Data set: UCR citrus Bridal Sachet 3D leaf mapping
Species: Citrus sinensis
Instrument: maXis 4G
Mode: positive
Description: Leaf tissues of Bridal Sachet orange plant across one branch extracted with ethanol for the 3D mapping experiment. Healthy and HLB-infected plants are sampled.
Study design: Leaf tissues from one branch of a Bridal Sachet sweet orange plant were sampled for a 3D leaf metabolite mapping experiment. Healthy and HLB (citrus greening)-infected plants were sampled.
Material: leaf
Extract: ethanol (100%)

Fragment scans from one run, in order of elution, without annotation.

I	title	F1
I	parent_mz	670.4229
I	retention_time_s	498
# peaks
142.061|4
148.082|4
199.098|6
370.731|3
391.195|5
419.228|5
549.871|3
597.326|6
667.468|6
670.422|100

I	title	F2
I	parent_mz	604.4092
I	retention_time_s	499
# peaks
89.054|13
133.081|16
165.084|8
177.111|11
221.141|7
233.189|7
277.217|16
491.287|14
559.389|12
604.407|100

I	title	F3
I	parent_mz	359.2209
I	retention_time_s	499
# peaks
109.098|4
115.038|4
210.129|6
255.218|3
269.178|3
277.209|3
287.097|4
326.082|3
333.029|4
359.223|100

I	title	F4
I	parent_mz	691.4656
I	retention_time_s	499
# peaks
89.057|78
131.055|50
133.084|81
211.129|27
234.210|32
277.219|100
321.243|27
359.217|91
579.339|34
691.470|77

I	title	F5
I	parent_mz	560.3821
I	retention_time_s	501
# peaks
89.056|12
133.084|14
165.090|15
177.110|6
221.150|5
233.192|7
277.215|12
403.231|9
515.360|8
560.384|100

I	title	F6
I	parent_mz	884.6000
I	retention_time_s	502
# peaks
87.041|12
165.110|8
167.111|8
212.138|9
233.189|25
277.205|8
404.479|7
846.577|7
867.577|7
884.599|100

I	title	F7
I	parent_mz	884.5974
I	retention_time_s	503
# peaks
117.040|13
133.088|25
151.008|13
202.084|15
233.203|27
255.154|17
321.897|14
345.963|14
585.033|15
884.594|100

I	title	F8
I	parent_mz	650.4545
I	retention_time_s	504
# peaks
121.060|10
133.085|12
165.089|7
177.110|13
259.206|7
277.224|8
460.280|7
647.445|12
648.438|41
650.456|100

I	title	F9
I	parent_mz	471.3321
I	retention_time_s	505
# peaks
89.055|52
121.061|44
133.084|77
233.189|52
277.213|80
343.171|34
387.169|31
451.359|44
464.812|33
471.338|100

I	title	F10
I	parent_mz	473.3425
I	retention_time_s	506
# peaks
89.057|3
121.061|3
133.083|9
165.088|4
359.209|7
427.308|4
453.371|5
464.820|4
471.319|5
473.346|100

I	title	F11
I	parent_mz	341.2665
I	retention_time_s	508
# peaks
133.084|4
178.990|3
182.882|3
214.852|4
257.169|5
275.204|3
299.165|5
299.307|3
339.163|3
341.265|100

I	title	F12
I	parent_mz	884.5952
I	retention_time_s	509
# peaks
89.056|21
115.068|11
133.082|12
247.041|11
277.217|19
362.993|11
449.288|15
813.918|11
867.562|40
884.595|100

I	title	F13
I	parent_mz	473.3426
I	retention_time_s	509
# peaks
89.055|23
133.084|17
165.090|35
233.190|18
259.208|16
315.177|13
359.207|42
400.737|13
471.332|34
473.346|100

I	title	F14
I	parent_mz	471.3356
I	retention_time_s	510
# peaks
89.054|26
133.085|48
221.136|29
277.218|45
283.173|26
315.178|32
321.247|32
359.212|54
467.288|22
471.338|100

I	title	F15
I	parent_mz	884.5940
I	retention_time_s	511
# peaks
133.084|27
175.111|10
233.192|15
283.146|14
313.248|8
314.273|8
421.859|8
716.376|10
867.565|14
884.597|100

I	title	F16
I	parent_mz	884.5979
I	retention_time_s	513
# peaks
89.054|11
90.968|11
123.108|12
233.190|12
234.201|11
277.215|28
346.900|13
434.766|12
868.571|17
884.596|100

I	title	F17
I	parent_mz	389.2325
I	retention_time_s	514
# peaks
177.073|11
177.113|12
222.132|14
232.976|10
343.208|14
353.187|10
365.181|8
371.254|11
387.219|50
389.232|100

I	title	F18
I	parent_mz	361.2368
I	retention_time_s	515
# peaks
95.080|8
219.069|8
231.172|4
231.989|5
245.002|5
283.257|6
316.669|5
343.245|6
359.218|10
361.241|100

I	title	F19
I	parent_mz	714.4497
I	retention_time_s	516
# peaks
216.098|4
271.153|4
287.149|4
375.200|7
508.301|4
641.366|9
710.502|4
711.500|4
712.501|6
714.448|100

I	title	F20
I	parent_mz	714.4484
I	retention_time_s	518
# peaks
121.061|4
287.149|5
288.184|3
303.144|4
435.222|4
601.327|5
641.355|9
710.486|5
711.508|4
714.451|100

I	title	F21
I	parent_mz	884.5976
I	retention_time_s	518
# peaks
89.055|22
101.057|11
121.062|13
133.082|40
165.086|19
233.190|36
463.203|11
470.922|13
715.189|11
884.602|100

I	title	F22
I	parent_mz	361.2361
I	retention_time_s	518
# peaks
93.065|4
147.940|4
161.064|7
201.009|6
251.204|10
286.941|10
295.105|5
349.128|6
359.113|7
361.238|100

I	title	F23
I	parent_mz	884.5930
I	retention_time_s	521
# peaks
133.078|17
165.090|19
177.110|29
233.189|12
277.212|14
321.248|11
391.167|11
612.095|11
818.176|10
884.595|100

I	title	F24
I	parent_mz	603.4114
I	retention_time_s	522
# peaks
87.041|14
133.083|50
165.090|26
177.108|20
221.140|13
233.185|12
277.218|27
283.180|14
297.167|19
603.419|100

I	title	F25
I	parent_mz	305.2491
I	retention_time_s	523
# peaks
79.049|26
81.066|26
93.067|24
107.084|27
121.098|62
125.093|16
133.099|19
135.115|68
149.130|24
305.250|100

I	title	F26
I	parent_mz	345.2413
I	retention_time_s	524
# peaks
85.064|3
133.082|5
207.053|4
251.080|3
259.079|4
266.113|4
327.237|3
343.193|9
343.694|14
345.243|100

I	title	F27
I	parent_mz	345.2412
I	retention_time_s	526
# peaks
131.047|9
170.997|8
171.061|13
176.999|10
240.110|10
270.966|9
318.181|9
343.196|20
343.684|8
345.242|100

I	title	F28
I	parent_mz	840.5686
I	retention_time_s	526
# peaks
89.057|32
133.086|6
165.089|9
177.111|9
233.188|25
234.191|9
277.206|8
282.886|6
823.547|16
840.571|100

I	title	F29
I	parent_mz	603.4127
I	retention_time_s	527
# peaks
89.057|32
133.085|38
177.114|26
233.191|26
234.191|18
234.220|19
277.221|48
321.246|28
491.276|36
603.416|100

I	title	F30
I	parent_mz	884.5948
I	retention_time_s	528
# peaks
127.021|27
177.109|29
221.137|16
233.118|16
233.187|40
277.212|18
345.220|14
557.273|17
867.548|21
884.595|100
